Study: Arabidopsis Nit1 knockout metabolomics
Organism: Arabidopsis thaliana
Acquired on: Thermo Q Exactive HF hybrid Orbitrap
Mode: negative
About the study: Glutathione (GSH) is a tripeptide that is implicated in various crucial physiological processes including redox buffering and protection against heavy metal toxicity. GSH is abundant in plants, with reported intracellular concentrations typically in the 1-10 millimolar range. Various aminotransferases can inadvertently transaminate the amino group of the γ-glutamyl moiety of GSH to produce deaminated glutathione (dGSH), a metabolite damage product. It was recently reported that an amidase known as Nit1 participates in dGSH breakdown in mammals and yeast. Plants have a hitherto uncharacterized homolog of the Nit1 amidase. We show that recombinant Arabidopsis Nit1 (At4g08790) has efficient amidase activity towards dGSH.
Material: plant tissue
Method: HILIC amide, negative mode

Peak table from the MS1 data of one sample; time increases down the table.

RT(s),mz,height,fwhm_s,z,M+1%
509,71.0124,1.8e6,4,-,-
509,125.0346,1.6e6,2,-,-
509,144.5818,1.5e6,2,-,-
509,145.5422,1.4e6,2,-,-
509,163.0604,1.3e6,4,-,-
509,84.0442,1.2e6,3,-,-
509,194.0486,7.7e5,2,-,-
509,329.0872,7.4e5,4,-,-
509,147.2203,4.6e5,4,-,-
509,74.0234,2.0e6,3,-,-
509,142.9512,8.6e5,2,-,-
509,149.0860,5.9e5,3,-,-
510,116.0341,2.5e6,3,-,-
510,98.0235,1.7e6,2,-,-
510,208.0573,8.9e5,4,-,-
510,132.0390,1.7e6,4,-,-
511,84.2691,1.0e6,3,-,-
511,381.0792,9.8e5,1,-,-
511,84.2707,5.3e5,2,-,-
511,343.0985,3.8e5,2,-,-
511,366.0903,2.3e6,3,-,-
511,187.0718,1.9e6,3,-,-
511,432.1503,1.2e6,3,-,-
511,421.0982,1.1e6,3,-,-
511,232.9793,5.8e5,3,-,-
511,227.0229,4.5e5,3,-,-
511,608.2056,3.3e5,3,-,-
511,229.9370,2.3e5,5,-,-
512,115.0137,3.5e6,2,-,-
512,119.0338,3.4e5,5,-,-
512,343.9949,3.2e5,3,-,-
512,90.0314,2.7e5,3,-,-
512,335.0261,2.3e5,2,-,-
512,373.0840,2.6e6,4,-,-
512,158.0198,1.6e6,3,-,-
512,176.0435,1.6e6,3,-,-
512,291.0698,1.1e6,2,-,-
512,87.7752,1.0e6,3,-,-
512,301.0202,8.1e5,4,-,-
512,389.0581,6.7e5,3,-,-
512,133.0374,6.6e5,3,-,-
512,367.0745,5.4e5,3,-,-
512,87.7769,4.7e5,3,-,-
512,96.9589,4.2e5,2,-,-
512,233.0302,3.8e5,5,-,-
512,225.0038,3.6e5,6,-,-
512,489.1692,3.6e5,2,-,-
512,261.0730,3.6e5,5,-,-
512,241.0466,3.3e5,6,-,-
512,309.0689,2.6e5,3,-,-
512,565.1124,2.4e5,3,-,-
512,145.0133,2.3e5,3,-,-
512,353.0364,2.3e5,4,-,-
513,74.0234,3.6e6,2,-,-
513,275.0412,2.3e6,4,1,10
513,385.1216,1.6e6,3,1,14
513,341.0952,1.6e6,3,-,-
513,131.0339,9.5e5,7,-,-
513,274.9729,9.0e5,3,-,-
513,319.0308,7.8e5,4,-,-
513,209.0299,5.9e5,5,-,-
513,163.0240,5.7e5,7,-,-
513,355.1111,5.1e5,2,-,-
513,234.0254,4.5e5,3,-,-
513,383.1057,4.5e5,3,-,-
513,75.0074,3.9e5,8,-,-
513,291.0362,3.8e5,3,-,-
513,273.0249,3.6e5,5,-,-
513,291.0472,3.2e5,4,-,-
513,211.0241,3.0e5,2,-,-
513,261.0254,2.8e5,3,-,-
513,411.1008,2.7e5,3,-,-
513,197.9895,4.9e5,2,-,-
513,549.1389,4.3e5,3,-,-
513,105.0312,3.2e5,3,-,-
513,238.0428,1.8e6,3,-,-
513,221.0300,1.6e6,5,1,9
513,204.0509,2.9e5,5,-,-
513,370.1039,2.4e5,3,-,-
514,131.0341,3.1e6,2,-,-
514,235.0458,2.3e6,4,1,12
514,517.1638,5.6e5,4,-,-
514,255.0545,4.6e5,3,-,-
514,117.0182,4.5e5,8,-,-
514,233.0778,4.2e5,5,-,-
514,217.0826,3.7e5,3,-,-
514,343.0986,3.7e5,2,-,-
514,118.9974,3.6e5,5,-,-
514,231.0611,3.5e5,4,-,-
514,302.0723,3.5e5,2,-,-
514,520.1646,3.2e5,2,-,-
514,271.0575,3.0e5,4,-,-
514,244.9633,2.7e5,2,-,-
514,344.1101,2.6e5,3,-,-
514,232.0460,2.6e5,2,-,-
514,254.0154,2.5e5,3,-,-
514,91.0024,1.9e6,5,-,-
514,260.0251,7.3e5,2,-,-
515,332.0836,1.2e6,2,-,-
515,455.0969,2.5e5,6,-,-
515,299.0975,2.3e5,3,-,-
516,95.0238,3.7e6,1,1,14
516,329.0829,1.1e6,3,-,-
516,216.0234,7.5e5,3,-,-
516,254.9817,7.0e5,2,-,-
516,211.0281,2.8e5,5,-,-
516,345.0569,2.5e5,4,-,-
516,147.0289,3.5e6,16,-,-
516,148.0605,1.2e6,3,-,-
516,401.1416,1.0e6,2,-,-
516,130.6338,8.5e5,3,-,-
516,131.4583,8.3e5,3,-,-
516,224.0562,7.7e5,4,-,-
516,88.9868,6.8e5,4,-,-
516,269.0880,4.6e5,3,-,-
516,168.9703,3.6e5,3,-,-
516,248.0234,2.7e5,3,-,-
516,63.9913,2.6e5,2,-,-
516,144.0294,2.4e5,4,-,-
516,135.0288,3.1e6,5,-,-
516,163.0604,1.2e6,5,-,-
516,188.0558,1.0e6,7,-,-
516,194.0414,8.8e5,2,1,17
516,100.9324,7.7e5,3,-,-
516,129.2314,6.9e5,2,-,-
516,161.0447,5.0e5,9,-,-
516,271.9745,4.5e5,3,-,-
516,269.0275,3.9e5,2,-,-
516,174.0401,3.8e5,5,-,-
516,237.0437,3.7e5,7,-,-
516,143.0453,3.0e5,3,-,-
517,473.1627,3.3e6,2,1,17
517,186.0514,2.1e6,2,-,-
517,111.0189,2.0e6,3,-,-
517,301.0558,1.6e6,3,-,-
517,70.0285,1.3e6,3,-,-
517,96.0078,6.3e5,2,-,-
517,71.0238,6.2e5,2,-,-
517,96.9684,6.0e5,4,-,-
517,199.0330,5.7e5,3,-,-
517,173.0084,5.7e5,4,-,-
517,175.0604,5.5e5,4,-,-
517,439.1175,4.5e5,2,-,-
517,404.0281,3.6e5,2,-,-
517,404.1048,6.2e5,5,-,-
518,300.0815,1.5e6,2,-,-
518,86.0235,2.3e5,4,-,-
518,292.0677,3.4e6,2,1,10
518,488.1625,1.6e6,4,1,27
518,161.0559,8.8e5,2,-,-
518,277.1042,7.7e5,5,-,-
518,132.9863,7.4e5,9,-,-
518,150.0221,6.8e5,3,-,-
518,108.0113,6.6e5,2,-,-
518,306.0769,3.3e5,2,-,-
519,194.0123,4.7e5,2,-,-
519,344.0826,3.6e5,3,-,-
519,228.0513,2.5e5,2,-,-
519,287.0345,1.0e6,3,-,-
519,151.0762,5.9e5,3,-,-
519,105.0737,4.7e5,3,-,-
519,147.0419,1.9e6,3,1,8
519,331.0553,1.3e6,3,-,-
519,337.0634,9.0e5,4,-,-
519,353.0371,5.6e5,3,-,-
519,148.0573,5.4e5,4,-,-
519,148.2242,4.7e5,3,-,-
519,143.9137,4.3e5,2,-,-
519,383.1148,4.3e5,2,-,-
519,598.0944,3.3e5,2,-,-
519,320.0987,3.3e5,3,-,-
521,173.0560,1.2e6,2,-,-
521,146.5307,3.5e5,4,-,-
521,145.5601,3.4e5,3,-,-
521,286.9740,3.2e5,4,-,-
521,85.0282,3.1e5,4,-,-
521,221.0664,2.7e6,3,1,9
521,251.0409,2.4e6,8,1,10
521,180.9805,1.5e6,2,-,-
521,129.0183,1.2e6,18,-,-
521,175.0240,9.6e5,3,-,-
521,316.0677,9.1e5,2,-,-
521,231.0233,9.0e5,4,-,-
521,182.9962,8.6e5,2,-,-
521,87.0075,7.4e5,15,-,-
521,194.0487,7.2e5,8,-,-
521,283.0495,6.1e5,3,-,-
521,265.0566,5.8e5,4,-,-
521,163.0240,5.7e5,6,-,-
521,280.1039,5.5e5,5,-,-
521,111.0076,4.8e5,3,-,-
521,245.9712,4.4e5,4,-,-
521,192.0226,4.4e5,4,1,19
521,217.0826,4.0e5,2,-,-
521,96.0443,4.0e5,3,-,-
521,178.0432,3.9e5,3,-,-
521,183.9701,3.6e5,4,-,-
521,105.0181,3.5e5,4,-,-
521,209.0299,3.4e5,3,-,-
521,114.0549,3.2e5,3,-,-
521,233.0301,3.0e5,4,-,-
521,225.0038,3.0e5,4,-,-
521,204.0508,2.7e5,3,-,-
521,246.9974,2.7e5,2,-,-
521,325.1142,2.6e5,6,-,-
521,241.0465,2.5e5,7,-,-
521,291.0473,2.5e5,2,-,-
521,291.0361,2.5e5,4,-,-
521,116.0341,2.4e5,2,-,-
522,321.1417,8.3e5,2,-,-
522,198.0514,2.7e5,2,-,-
522,193.0348,1.3e6,6,-,-
522,343.1236,8.7e5,3,-,-
522,101.0232,8.7e5,5,-,-
522,88.9868,5.2e5,4,-,-
522,100.9324,4.3e5,7,-,-
522,132.0291,4.2e5,4,-,-
522,219.0982,3.1e5,2,-,-
522,286.1046,2.5e5,2,-,-
522,218.0666,2.5e5,5,-,-
522,306.1422,2.4e5,3,-,-
522,227.1147,2.3e5,2,-,-
522,237.0839,3.6e6,3,1,8
522,259.0660,1.2e6,2,1,4
522,278.0519,8.8e5,3,-,-
522,371.1663,8.8e5,2,-,-
522,248.0775,8.0e5,4,-,-
522,516.2051,6.9e5,4,1,21
522,272.0655,2.7e5,3,-,-
523,242.0516,1.1e6,3,-,-
523,213.0781,3.2e5,31,-,-
523,133.0191,4.4e5,5,-,-
524,215.0323,5.7e5,10,-,-
524,389.1446,4.7e5,2,-,-
524,133.0071,3.1e5,3,-,-
524,556.1653,8.4e5,2,1,20
525,299.0264,7.2e5,3,-,-
525,133.0081,3.0e5,4,-,-
525,507.1569,2.7e5,3,-,-
525,477.1134,2.5e5,3,-,-
525,91.0024,2.0e6,7,-,-
527,150.0479,1.1e6,1,-,-
527,219.0983,9.1e5,3,1,7
527,212.0408,7.1e5,3,-,-
527,216.0235,4.2e5,8,-,-
528,89.0231,1.4e6,4,1,2
528,101.0232,1.2e6,5,-,-
528,113.0345,8.9e5,5,-,-
528,112.9848,6.8e5,3,-,-
528,419.1411,2.9e5,3,-,-
528,382.1108,2.8e5,3,-,-
528,104.0341,2.1e6,4,-,-
528,267.0724,9.6e5,2,1,12
528,119.0338,5.6e5,4,-,-
528,118.0498,5.6e5,2,-,-
528,401.1416,4.8e5,3,1,18
528,251.0772,3.1e5,3,-,-
528,319.1150,2.8e5,3,-,-
528,305.0647,2.7e5,3,-,-
528,403.1096,2.4e5,3,-,-
529,269.0881,3.2e6,2,1,11
529,135.0288,3.1e6,6,-,-
529,404.1049,2.9e6,6,1,14
529,306.0768,2.7e6,3,1,11
529,483.1052,2.1e6,3,1,21
529,387.1148,1.9e6,5,1,13
529,101.0233,1.1e6,3,-,-
529,158.0450,7.4e5,5,-,-
529,133.0495,5.8e5,5,-,-
529,341.1091,5.7e5,4,1,14
529,131.0340,4.9e5,4,-,-
529,113.0233,3.8e5,3,-,-
529,435.1358,3.1e5,3,-,-
529,75.0074,2.3e5,13,-,-
530,88.0391,2.6e5,21,-,-
530,163.0604,2.5e6,6,1,7
530,171.0056,1.8e6,4,1,2
530,112.9845,9.9e5,3,-,-
530,129.0182,7.4e5,3,-,-
530,105.0181,5.7e5,5,-,-
530,255.1059,3.3e6,8,1,5
530,224.0773,2.2e6,3,1,11
530,100.0392,9.5e5,3,-,-
530,160.0607,6.9e5,3,-,-
530,129.9747,3.8e5,7,-,-
530,98.0235,2.6e5,4,-,-
531,91.0024,1.9e6,16,1,3
531,201.1352,1.6e6,3,1,11
531,101.0233,6.6e5,2,1,7
531,224.0679,3.6e5,3,-,-
532,291.0472,4.3e5,7,1,11
534,346.0560,1.1e6,4,1,13
534,234.0230,2.9e5,6,-,-
534,146.9650,3.5e6,7,-,-
534,317.0549,2.1e6,3,1,9
534,250.0181,8.0e5,4,1,7
535,406.1205,3.1e6,2,1,12
535,217.9915,1.2e6,6,1,5
535,299.0998,9.3e5,2,1,15
535,164.0556,6.3e5,3,1,7
535,343.1248,4.9e5,2,1,11
535,254.0154,3.6e5,3,1,4
535,389.1305,2.9e5,2,1,19
535,509.1728,2.5e5,2,1,41
535,477.1467,3.3e5,2,1,20
535,133.0404,2.7e5,6,-,-
536,243.0180,1.2e6,6,1,8
536,217.0826,9.1e5,3,1,10
537,131.0452,7.9e5,10,-,-
537,168.9804,5.1e5,3,-,-
537,330.0680,4.7e5,2,-,-
537,469.0894,3.3e5,2,1,22
537,635.1434,2.5e5,2,-,-
537,239.0772,9.1e5,12,1,10
537,328.0587,4.2e5,3,1,12
537,187.9412,2.5e5,15,-,-
537,391.0546,2.3e5,3,-,-
539,166.9742,1.7e6,5,1,3
539,78.9577,5.6e5,2,-,-
539,370.1106,5.3e5,7,1,12
539,112.9845,4.6e5,3,-,-
539,323.0288,8.1e5,4,1,12
540,133.0177,2.8e5,11,-,-
541,78.9578,6.0e5,4,-,-
541,485.1642,2.7e6,2,1,21
541,224.0674,1.1e6,3,1,9
541,507.1456,7.1e5,3,1,20
541,113.0345,6.5e5,3,-,-
541,264.0604,6.1e5,3,1,8
541,410.0611,4.3e5,3,1,10
541,60.5192,2.7e5,3,-,-
542,327.0561,4.5e5,4,-,-
542,276.0726,4.0e5,4,1,13
542,164.0556,3.8e5,3,-,-
544,101.0232,8.6e5,16,-,-
544,114.0184,6.1e5,1,1,9
544,89.0232,4.9e5,16,-,-
544,163.0240,4.0e5,10,-,-
545,305.0451,2.0e6,5,1,8
545,251.0409,1.6e6,4,1,8
545,134.0165,1.5e6,15,-,-
545,275.0412,1.4e6,3,1,11
545,147.0289,1.4e6,9,1,7
545,91.0580,1.0e6,3,-,-
545,193.0348,7.5e5,11,-,-
545,129.0183,6.8e5,4,-,-
545,290.0688,6.7e5,2,-,-
545,168.9805,6.2e5,3,-,-
545,75.0074,6.0e5,2,-,-
545,319.0309,5.6e5,4,-,-
545,177.0398,5.4e5,3,-,-
545,301.0203,5.3e5,3,-,-
545,203.0669,4.9e5,7,-,-
545,385.0448,4.7e5,2,-,-
545,175.0240,4.6e5,5,-,-
545,111.0076,4.5e5,5,-,-
545,232.0461,4.5e5,3,-,-
545,209.0299,4.4e5,4,-,-
545,311.0986,4.4e5,3,-,-
545,100.9324,4.3e5,16,-,-
545,235.0458,3.7e5,6,-,-
545,231.9553,3.6e5,2,-,-
545,118.9974,3.5e5,6,-,-
545,261.0730,3.0e5,3,-,-
545,241.0465,2.9e5,4,-,-
545,415.0550,2.8e5,2,-,-
545,105.0181,2.7e5,6,-,-
545,353.0366,2.7e5,4,-,-
545,272.9584,2.5e5,3,-,-
545,221.0665,2.5e5,2,-,-
545,287.0499,2.6e6,4,1,13
545,114.0185,1.4e6,3,1,4
545,134.0416,1.0e6,3,-,-
545,231.9315,9.4e5,15,-,-
545,71.0125,7.6e5,4,-,-
545,303.0239,7.2e5,3,-,-
545,217.0827,4.2e5,4,-,-
545,278.0519,4.1e5,4,-,-
545,218.0124,4.0e5,4,-,-
545,173.0083,3.0e5,9,-,-
545,202.0352,2.9e5,4,-,-
545,88.9868,2.5e5,6,-,-
546,91.0024,1.9e6,4,-,-
546,75.0074,2.8e5,4,-,-
546,195.0422,2.7e5,5,-,-
546,195.0023,2.6e5,2,-,-
547,217.0075,9.8e5,5,-,-
547,293.0993,9.3e5,5,1,12
547,132.0364,5.4e5,4,-,-
547,250.1157,3.5e5,2,-,-
547,131.0815,2.7e5,2,-,-
547,271.0496,2.6e5,5,-,-
547,146.9649,3.1e5,2,-,-
547,370.1108,2.5e5,3,-,-
548,245.0544,3.4e5,2,-,-
548,189.0511,2.8e5,2,-,-
548,203.0192,2.3e6,2,1,7
548,262.0570,5.8e5,2,-,-
548,250.0932,4.3e5,2,-,-
548,173.1288,3.0e5,4,-,-
